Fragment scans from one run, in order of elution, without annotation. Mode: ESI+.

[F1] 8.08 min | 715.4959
713.4623,100|421.2219,89|439.2386,80|459.2632,80|698.4637,73|457.2396,70|680.4990,70|201.1049,69|417.2213,69|227.1268,66|225.1129,60|441.2581,60|196.1023,57|273.1564,57

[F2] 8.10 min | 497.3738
497.3780,100|463.3405,18|195.1393,17|299.1010,17|353.3088,17|439.3167,15|495.3533,13|381.2814,13|239.2377,13|135.0480,13|191.1076,12|185.1088,12|135.0930,12|177.1197,11

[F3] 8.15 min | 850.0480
807.9970,100|850.0505,72|808.9929,26|847.5615,22|675.9711,17|365.1877,16|507.3547,16|319.9288,15|693.9893,13|655.9723,12|431.9488,10|347.2673,10|179.0745,10|351.2574,9

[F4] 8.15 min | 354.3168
354.3196,100|331.3054,70|332.2981,35|147.0847,31|81.0683,28|129.0674,26|319.2958,26|313.2962,25|157.1019,24|279.2218,18|297.2564,18|182.0853,17|95.0528,17|308.2911,17

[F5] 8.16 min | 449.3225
449.3174,100|175.1179,8|109.1007,6|124.0865,5|96.0869,5|243.1351,5|413.3362,5|388.2300,4|193.1192,4|204.1765,4|202.1620,4|112.0408,4|95.0827,4|199.1635,4

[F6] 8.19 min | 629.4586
373.2242,100|611.4533,87|227.1273,84|355.2113,74|612.4473,43|313.2726,40|245.1372,38|483.3657,30|483.3857,29|356.2183,23|484.3711,22|374.2274,21|175.0941,20|469.3545,20

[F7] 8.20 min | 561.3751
561.3769,100|559.3916,47|263.1577,24|207.1349,18|109.0609,15|259.1726,14|183.0959,12|544.4212,12|234.1213,11|165.0444,11|189.1217,11|101.0714,11|279.1479,11|157.0983,10

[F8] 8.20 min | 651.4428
651.4424,100|649.4325,11|505.3499,4|117.0910,4|173.0974,3|395.2102,3|483.3560,3|495.3737,3|323.1400,3|549.3455,3|223.1565,3|147.1226,2|237.0560,2|101.0259,2

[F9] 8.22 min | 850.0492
808.0044,100|850.0389,52|808.9982,20|847.5494,17|675.9749,15|293.2097,13|451.9597,12|339.9468,11|847.5931,10|265.1441,10|848.5255,9|176.1034,9|519.3834,9|543.9567,8

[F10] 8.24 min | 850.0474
808.0023,100|850.0514,31|809.0098,22|675.9816,15|543.9597,10|847.5881,8|847.5067,8|246.9219,7|810.0109,7|256.9720,6|340.9394,6|245.9313,6|227.0040,6|299.9249,6

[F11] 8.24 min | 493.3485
493.3463,100|491.3612,52|145.0982,17|231.0067,16|159.1221,15|99.0446,14|209.1180,14|379.2849,12|113.0587,12|133.0814,12|208.0985,11|460.3835,11|241.0996,11|247.2417,11

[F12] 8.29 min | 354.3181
354.3185,100|331.3024,40|319.1889,31|108.0563,23|96.0159,22|332.3012,22|313.2841,21|182.8971,20|335.3006,20|193.0849,19|294.2839,19|327.2850,18|109.1089,18|169.0448,17

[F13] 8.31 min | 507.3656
507.3622,100|505.3525,9|176.1564,5|207.1002,5|225.1071,5|491.3881,4|95.0882,4|120.0888,4|167.0991,4|303.0811,3|163.0759,3|153.1277,3|171.1008,3|235.1336,3

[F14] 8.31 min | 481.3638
481.3685,100|479.3629,20|479.3347,17|303.3224,16|133.1044,15|123.0796,13|247.2036,13|125.0658,13|419.3114,13|197.0757,12|212.1016,11|135.0792,11|225.0689,11|227.1322,11

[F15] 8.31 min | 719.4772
719.4684,100|717.4791,41|437.2199,18|717.5508,10|293.1632,9|173.1137,8|407.2137,8|185.1387,8|291.1483,7|325.1488,7|147.0761,7|251.1265,7|439.2238,7|101.0945,7

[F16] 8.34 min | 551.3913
551.3948,100|549.3780,39|175.1079,18|277.1840,17|159.1177,15|513.2717,14|534.3893,13|215.1410,13|166.0966,13|95.0841,13|123.0781,12|220.1367,12|396.3349,12|297.1678,11

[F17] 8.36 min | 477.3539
477.3528,100|475.3405,90|387.1980,25|135.1130,25|159.1128,23|169.0976,22|299.2529,21|285.2548,20|277.2081,19|307.0665,19|443.3420,19|213.1633,19|191.1071,18|296.0847,18

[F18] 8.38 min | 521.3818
521.3845,100|519.3679,76|267.1549,41|161.0931,40|177.1312,35|160.0871,35|224.1314,30|187.1510,30|247.2028,29|124.1150,26|161.1272,25|265.1433,23|119.0880,23|193.1236,22

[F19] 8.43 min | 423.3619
321.1427,100|191.1752,90|408.3717,84|203.1782,82|421.2398,81|133.0980,76|407.3647,76|193.1576,73|189.1305,72|172.1285,71|193.1888,71|329.2824,70|343.3196,69|217.1950,64

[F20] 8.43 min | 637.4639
637.4611,100|635.4833,36|635.4362,30|477.3639,28|634.4395,25|227.1304,18|379.2065,18|450.3448,18|281.2477,17|203.1277,16|251.1277,16|296.2071,16|277.1781,15|315.1589,15

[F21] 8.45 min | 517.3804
517.3867,100|515.3678,82|235.1250,31|393.1383,14|175.0713,14|151.1093,13|249.0663,12|281.2829,12|201.1750,11|227.1286,10|329.1588,10|262.1530,10|167.0259,10|210.1603,10

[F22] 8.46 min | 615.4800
409.3480,100|427.3566,47|428.3585,43|429.3719,40|333.1697,37|173.0939,34|615.4774,28|237.1485,27|410.3527,25|222.1412,24|204.1096,23|170.1159,23|411.3584,22|195.1199,21

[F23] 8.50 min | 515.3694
515.3700,100|233.1138,37|235.1308,18|234.1198,13|213.1100,8|513.3557,7|274.1408,7|261.1529,7|252.1289,6|151.1035,6|278.1359,6|228.2316,6|176.1111,6|230.1146,6

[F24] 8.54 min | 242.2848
242.2864,100|121.0974,9|116.0744,8|97.0629,7

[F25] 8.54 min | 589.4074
589.4068,100|333.1655,9|587.4033,5|289.1764,3|173.1218,3|298.2011,3|207.0970,3|138.1022,3|307.1866,3|205.1293,3|283.2064,3|310.2970,3|383.2339,2|586.4695,2

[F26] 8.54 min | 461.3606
461.3574,100|205.1174,44|149.0943,20|177.0906,18|241.1992,15|405.1831,15|417.2975,14|443.3966,14|105.0661,14|255.1198,13|442.3823,13|459.2541,13|111.1134,13|181.0898,12

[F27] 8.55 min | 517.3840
517.3790,100|235.1339,65|515.3727,25|261.1485,21|345.2517,12|343.2685,12|233.1141,11|403.2784,11|391.3083,11|295.2884,10|263.1605,10|221.1088,9|275.1727,9|215.1259,9

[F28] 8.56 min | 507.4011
507.4033,100|223.1304,68|224.1375,19|505.3752,16|175.1177,11|504.3583,9|207.1013,6|234.1564,6|225.1220,6|113.0993,6|359.2310,6|473.4002,6|251.1597,6|145.1030,6

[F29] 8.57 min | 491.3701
491.3645,100|235.1268,55|488.3807,31|489.3517,26|162.1309,19|476.3299,19|253.1625,18|123.0844,18|145.1034,18|189.0895,18|191.1053,17|475.3220,17|246.2310,17|236.1570,16

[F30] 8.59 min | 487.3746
487.3758,100|205.1225,37|167.1474,21|485.3457,14|485.1050,14|99.0797,14|141.0863,13|185.0717,13|233.1195,13|239.1817,12|232.0912,12|235.1253,12|205.0823,11|485.2067,11

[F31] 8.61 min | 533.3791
533.3810,100|531.3617,6|251.1285,5|193.1232,4|194.1194,4|247.0996,4|174.0758,3|275.1226,3|531.4363,3|530.3864,3|97.1018,3|169.1992,3|223.1232,3|276.1665,3

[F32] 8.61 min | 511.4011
209.1173,100|227.1253,46|167.1059,43|508.5353,37|511.3941,34|191.1073,32|509.5508,25|508.5717,22|207.1000,19|256.2527,17|182.1246,15|284.2932,15|129.0542,15|276.1608,15

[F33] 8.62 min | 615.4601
177.1132,100|427.3637,28|237.1116,24|87.0508,23|97.1059,23|413.3814,22|613.4260,22|163.1524,21|595.5087,20|299.1544,20|100.0494,18|159.0995,18|409.3289,18|613.4672,18

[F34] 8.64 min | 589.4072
589.4060,100|307.1853,11|111.0806,9|313.2683,8|587.3864,7|93.0696,6|331.1494,5|391.3253,5|569.4738,5|419.2262,5|157.0843,5|167.1062,5|181.0845,5|304.1585,5

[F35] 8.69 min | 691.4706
691.4711,100|689.4562,58|203.1239,13|503.3636,12|393.2197,10|133.0995,9|397.2890,9|534.3866,9|221.1159,8|224.1562,8|688.4713,8|247.1513,8|169.1939,7|233.1712,7

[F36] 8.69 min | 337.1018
335.2142,100|111.1220,75|233.1859,73|97.1041,63|275.2047,61|335.3116,50|261.1082,45|321.3173,40|175.0776,39|265.1061,35|277.1757,31|319.1855,30|239.9794,26

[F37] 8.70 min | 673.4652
673.4637,100|671.4716,33|417.2198,23|419.2379,15|317.1682,11|209.1229,10|179.1414,8|199.1066,8|418.2270,7|453.3859,7|391.2155,7|411.3726,7|261.1475,7|277.1488,7

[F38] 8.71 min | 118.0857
118.0859,100|91.0523,13

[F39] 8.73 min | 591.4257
591.4207,100|310.3134,18|589.4055,16|278.1890,8|403.3419,7|133.0989,7|307.1931,7|144.1094,7|189.1058,6|517.3915,6|233.1201,6|185.1121,6|186.1433,6|309.1653,6

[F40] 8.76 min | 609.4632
607.4481,100|295.1881,66|183.1015,57|267.1524,32|195.0997,30|277.1779,29|467.3760,26|95.0870,25|221.1028,23|405.3606,22|371.2085,22|140.0818,21|163.1082,21|395.3238,21

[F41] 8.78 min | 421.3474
421.3531,100|184.1219,55|217.1594,55|218.1944,52|127.1489,46|165.0910,44|205.1572,41|419.3308,41|164.1588,41|97.0980,40|203.0262,40|180.9949,38|321.1431,34|203.1767,33

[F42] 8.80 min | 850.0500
807.9985,100|850.0431,45|808.9999,14|675.9726,10|847.5616,8|847.6467,6|245.9370,6|227.9267,5|431.9442,4|543.9602,4|635.4433,4|467.2984,4|568.9564,4|378.9044,4

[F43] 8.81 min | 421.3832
421.3842,100|159.1157,44|95.0883,30|149.0231,29|109.0997,27|119.0845,27|127.1490,27|93.0726,24|163.1465,22|175.1424,21|215.1814,15|204.1247,15|419.3154,14|140.0799,14

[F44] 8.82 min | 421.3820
421.3787,100|217.1938,26|191.1791,23|163.1432,21|168.0388,21|311.2753,21|419.3204,18|161.1307,18|259.2443,18|149.0219,16|107.0825,15|243.2122,15|223.1235,13|339.3178,12

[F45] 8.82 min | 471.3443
471.3385,100|217.1194,16|153.0890,12|100.1215,10|326.2954,9|113.0626,9|291.1768,9|109.0637,9|183.1370,9|409.3522,8|161.1334,8|215.1054,8|269.0616,7|239.2322,7

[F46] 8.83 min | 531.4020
275.1625,100|531.3969,54|276.1615,22|149.0561,5|259.1322,5|225.2151,5|113.0980,4|151.0760,4|529.3773,4|267.1477,4|493.4186,4|240.0909,4|483.3182,4|511.4510,4

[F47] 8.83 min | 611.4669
423.3629,100|424.3636,37|611.4619,10|195.1031,8|425.3713,8|295.1880,7|219.1719,6|121.1006,6|609.4485,6|178.0952,5|211.1262,5|277.2242,5|286.2151,5|411.3494,5

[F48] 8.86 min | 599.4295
317.1758,100|319.1956,51|318.1778,39|347.2183,37|345.2089,36|167.0665,28|409.3517,28|121.1010,27|252.2117,27|187.0901,26|596.3542,26|412.3717,26|578.4514,26|597.4442,25

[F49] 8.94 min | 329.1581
329.1541,100|242.1163,20|169.0841,16|105.0710,14|283.2841,13|176.1543,12|171.1072,11|285.2345,11|282.2874,9|293.2884,8|327.1375,8|327.2110,7|327.3438,6|255.1077,6

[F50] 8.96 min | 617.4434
617.4363,100|333.1682,29|615.4230,23|117.0922,12|615.4781,11|393.3486,10|409.3398,10|183.1081,9|333.1988,8|297.2217,8|411.3742,7|614.4518,7|362.1888,6|344.1982,6

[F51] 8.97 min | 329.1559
329.1566,100|311.2216,17|250.9859,16|327.1528,15|147.0672,14|183.0555,14|95.0861,13|286.2972,12|141.0945,11|124.0865,9|283.1576,6|247.1727,4|188.0658,4|239.1742,3

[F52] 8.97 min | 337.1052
337.1028,100|100.0788,20|177.1264,17|183.1379,17|171.1676,17|335.1807,16|181.1233,11|321.1972,10

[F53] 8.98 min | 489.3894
489.3877,100|205.1183,16|206.1259,7|487.3867,7|487.3568,5|175.1085,4|365.1862,4|433.3734,4|200.1393,3|133.1004,3|219.1807,3|487.3001,3|253.1760,3|432.2363,3

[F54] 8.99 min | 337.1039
337.1034,100|303.3080,26|335.1464,19|266.2426,17|121.1009,17|125.0525,14|215.1177,14|211.0928,14|111.0429,13|322.3243,13|125.1278,13|247.2437,11|111.0801,11|181.0849,10

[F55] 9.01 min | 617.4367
617.4425,100|333.1672,51|615.4333,29|109.1037,24|615.5161,23|261.1042,19|193.0875,15|224.1101,15|95.0840,14|355.1825,14|311.9507,13|168.0829,13|326.2569,13|614.4615,13

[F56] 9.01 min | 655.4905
411.3589,100|412.3646,38|403.2442,31|168.1124,30|413.3717,26|401.2275,25|653.4785,25|653.5741,25|293.1698,23|335.1833,22|191.1231,20|261.1423,19|199.0977,17|118.0919,16

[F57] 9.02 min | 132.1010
132.1020,100|120.0240,35

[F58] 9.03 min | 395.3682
395.3708,100|147.1198,32|393.3130,26|207.2106,25|159.1141,24|377.3144,17|209.0804,13|283.2466,13|107.0820,13|119.0883,13|376.2469,12|216.1433,11|185.1510,10|193.1956,10

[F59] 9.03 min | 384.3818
338.3444,100|179.1364,71|97.0992,69|113.0578,68|382.2397,60|194.1281,58|85.0957,57|295.2215,57|282.2921,56|349.3386,55|205.1900,52|349.2952,52|151.1432,50|341.1970,49

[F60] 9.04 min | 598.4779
411.3586,100|412.3716,42|181.1202,18|133.1053,12|582.3649,11|281.1848,11|239.1939,10|195.1014,10|314.2768,10|291.1852,10|246.2227,10|139.1091,9|427.2254,9|177.1129,9

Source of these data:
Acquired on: maXis
Run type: blank
Project: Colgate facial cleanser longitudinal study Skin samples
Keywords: Facial cleanser, skin, temporal
